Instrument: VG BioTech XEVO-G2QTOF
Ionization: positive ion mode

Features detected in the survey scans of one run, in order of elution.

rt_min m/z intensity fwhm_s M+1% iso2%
0.82 1426.303 3.8e2 2 141 -
0.82 1496.943 3.2e2 1 36 -
0.82 1131.952 3.2e2 1 - -
0.82 1005.502 8.2e2 1 - -
0.82 1004.540 5.7e2 1 - -
0.82 1049.007 4.7e2 1 75 -
0.82 1466.309 3.8e2 2 99 -
0.82 1412.336 3.6e2 1 - -
0.82 1133.961 3.3e2 1 - -
0.82 884.560 3.3e2 1 - -
0.82 1345.367 3.2e2 2 - -
0.82 1342.376 7.9e2 1 95 -
0.82 1173.429 7.8e2 1 - -
0.82 1425.328 5.0e2 1 127 106
0.82 1215.462 4.3e2 1 - -
0.82 968.534 4.2e2 0 - -
0.82 548.719 4.0e2 1 - -
0.82 1052.495 3.9e2 1 - -
0.82 1256.408 3.7e2 1 - -
0.82 1426.355 3.4e2 1 - -
0.82 1177.429 3.3e2 1 - -
0.82 1472.280 3.3e2 1 - -
0.82 882.576 8.3e2 1 21 -
0.82 1088.479 7.5e2 2 - -
0.82 1092.469 7.5e2 1 53 -
0.82 1050.514 7.3e2 1 26 -
0.82 630.690 7.0e2 2 - -
0.82 1090.982 4.9e2 1 207 -
0.82 1357.022 4.4e2 1 - -
0.82 1048.986 3.9e2 2 - -
0.82 548.678 3.6e2 1 - -
0.82 627.694 3.6e2 2 - -
0.82 1342.854 3.1e2 1 97 -
0.82 1496.296 3.1e2 1 - -
0.83 923.557 7.0e2 1 - -
0.83 632.653 5.9e2 0 - -
0.83 1386.372 5.5e2 1 - -
0.83 1132.967 4.7e2 1 - -
0.83 1344.349 4.6e2 1 - -
0.83 1382.362 4.2e2 1 - -
0.83 1048.002 3.8e2 2 - -
0.83 547.734 3.2e2 1 - -
0.83 1218.409 7.6e2 1 - -
0.83 966.514 6.0e2 1 - -
0.83 1341.348 5.8e2 1 - -
0.83 1008.511 4.9e2 1 - -
0.83 627.704 3.7e2 1 - -
0.83 1172.434 3.3e2 1 - -
0.83 1388.323 3.3e2 1 - -
0.83 382.770 5.9e2 1 - -
0.83 968.504 5.0e2 1 - -
0.83 1135.438 4.9e2 1 - -
0.83 1303.362 4.7e2 1 - -
0.83 293.841 4.3e2 1 - -
0.83 1219.397 4.0e2 1 - -
0.83 1009.486 3.2e2 1 - -
0.83 886.529 5.8e2 1 - -
0.83 1094.463 3.6e2 1 - -
0.83 1222.356 3.1e2 1 - -
0.83 718.611 7.9e2 1 - -
0.83 1136.446 5.9e2 1 - -
0.83 1220.393 5.8e2 1 - -
0.83 550.689 5.8e2 1 - -
0.83 970.494 4.3e2 1 - -
0.83 1263.383 3.7e2 1 - -
0.83 1387.313 3.3e2 2 88 -
0.83 1390.319 3.3e2 1 - -
0.84 634.644 7.6e2 1 - -
0.84 800.585 6.5e2 1 - -
0.84 1138.410 5.5e2 1 - -
0.84 1052.476 4.2e2 2 - -
0.84 603.765 5.4e2 1 - -
0.84 802.578 5.4e2 1 - -
0.84 351.887 4.6e2 1 - -
0.84 390.917 3.8e2 1 - -
0.84 211.085 6.9e2 2 - -
0.84 298.799 5.6e2 1 - -
0.84 466.726 5.0e2 1 - -
0.84 884.521 4.0e2 1 - -
0.84 519.804 3.1e2 1 - -
0.84 884.552 3.1e2 1 - -
0.84 331.875 6.7e2 1 - -
0.84 333.877 4.3e2 1 - -
0.84 642.799 3.4e2 1 - -
0.84 183.959 8.2e2 1 - -
0.84 548.694 7.7e2 1 - -
0.84 390.911 6.1e2 1 - -
0.84 455.972 4.5e2 1 - -
0.84 722.572 3.8e2 1 - -
0.84 331.884 3.8e2 1 - -
0.84 151.950 3.1e2 1 - -
0.84 207.208 8.3e2 1 - -
0.84 380.061 6.1e2 1 - -
0.84 140.071 5.5e2 2 - -
0.85 209.956 8.5e2 1 - -
0.85 106.086 5.2e2 1 - -
0.85 421.789 5.0e2 1 - -
0.85 522.639 3.3e2 1 - -
0.85 222.028 6.4e2 1 - -
0.85 410.990 5.0e2 1 - -
0.85 216.837 4.5e2 1 - -
0.85 220.027 3.9e2 0 - -
0.85 223.973 7.6e2 1 - -
0.85 336.952 6.1e2 1 - -
0.85 410.983 5.7e2 1 - -
0.85 382.080 4.9e2 1 - -
0.85 167.022 4.5e2 0 - -
0.85 350.767 6.0e2 1 - -
0.85 622.610 3.7e2 1 - -
0.85 620.609 5.3e2 1 - -
0.85 486.689 5.2e2 1 - -
0.85 133.063 4.1e2 1 - -
0.85 309.060 3.6e2 1 - -
0.85 215.103 3.4e2 1 - -
0.86 312.813 6.6e2 1 - -
0.86 582.653 5.4e2 1 - -
0.86 206.104 3.7e2 1 - -
0.86 172.000 3.1e2 1 - -
0.86 448.728 6.1e2 1 - -
0.86 124.075 5.3e2 1 - -
0.86 133.061 5.2e2 2 - -
0.86 88.039 4.5e2 1 - -
0.86 555.830 3.1e2 1 - -
0.86 307.148 4.0e2 1 - -
0.86 383.081 3.6e2 2 - -
0.86 132.053 3.3e2 3 - -
0.86 490.173 3.1e2 1 - -
0.86 431.943 7.7e2 1 - -
0.86 296.020 6.3e2 1 - -
0.86 434.918 4.0e2 2 - -
0.86 88.041 3.9e2 1 - -
0.86 321.938 6.3e2 1 - -
0.86 81.033 5.0e2 2 - -
0.87 116.034 7.5e2 1 - -
0.87 382.085 4.3e2 1 - -
0.87 408.094 7.0e2 1 - -
0.87 490.178 6.7e2 1 - -
0.87 419.906 5.5e2 1 - -
0.87 434.926 4.0e2 1 - -
0.87 517.001 3.0e2 1 - -
0.87 159.077 7.1e2 3 - -
0.87 132.055 3.3e2 1 - -
0.87 312.815 3.2e2 1 - -
0.87 181.071 4.7e2 1 - -
0.88 134.081 5.9e2 3 - -
0.88 221.035 3.6e2 1 - -
0.88 295.119 3.4e2 2 - -
0.88 259.116 4.9e2 3 - -
0.88 408.089 6.0e2 2 - -
0.88 176.105 3.9e2 1 - -
0.88 176.098 6.8e2 1 - -
0.88 131.034 4.3e2 2 - -
0.89 394.112 3.9e2 2 - -
0.89 129.054 3.0e2 2 - -
0.89 221.026 8.0e2 3 - -
0.89 204.090 3.6e2 1 - -
0.89 357.023 3.5e2 2 - -
0.90 331.956 3.2e2 1 - -
0.90 294.004 6.0e2 3 - -
0.90 289.092 4.1e2 1 - -
0.90 243.026 8.4e2 1 - -
0.90 335.082 6.3e2 1 19 -
0.90 481.070 3.6e2 1 - -
0.90 279.048 5.0e2 2 - -
0.91 285.014 8.1e2 2 - -
0.91 455.120 4.3e2 2 - -
0.91 233.984 3.5e2 1 - -
0.91 166.086 4.2e2 4 - -
0.91 369.908 3.8e2 2 - -
0.91 467.872 3.4e2 1 - -
0.91 248.059 3.1e2 2 - -
0.91 335.075 7.8e2 2 - -
0.91 414.047 5.7e2 3 - -
0.91 120.081 3.2e2 1 - -
0.91 429.932 5.2e2 1 - -
0.91 207.005 4.1e2 3 - -
0.91 246.057 3.9e2 1 - -
0.92 115.036 4.2e2 1 - -
0.92 305.967 3.8e2 2 - -
0.92 332.950 3.2e2 1 - -
0.92 332.962 5.2e2 2 - -
0.92 130.966 3.3e2 2 - -
0.92 158.961 4.7e2 1 - -
0.92 313.943 4.1e2 1 - -
0.92 331.952 4.7e2 1 - -
0.92 467.885 4.9e2 1 - -
0.92 414.041 3.1e2 1 - -
0.93 591.987 6.2e2 2 - -
0.93 143.034 4.0e2 1 - -
0.93 291.045 3.6e2 1 - -
0.93 411.923 3.4e2 2 - -
0.93 517.010 4.5e2 1 - -
0.93 496.016 4.4e2 1 - -
0.93 248.062 3.4e2 1 - -
0.93 429.935 6.4e2 2 - -
0.93 516.998 4.4e2 1 - -
0.93 175.060 3.5e2 2 - -
0.94 243.027 6.5e2 1 - -
0.94 723.206 4.3e2 1 56 -
0.94 128.109 3.4e2 1 - -
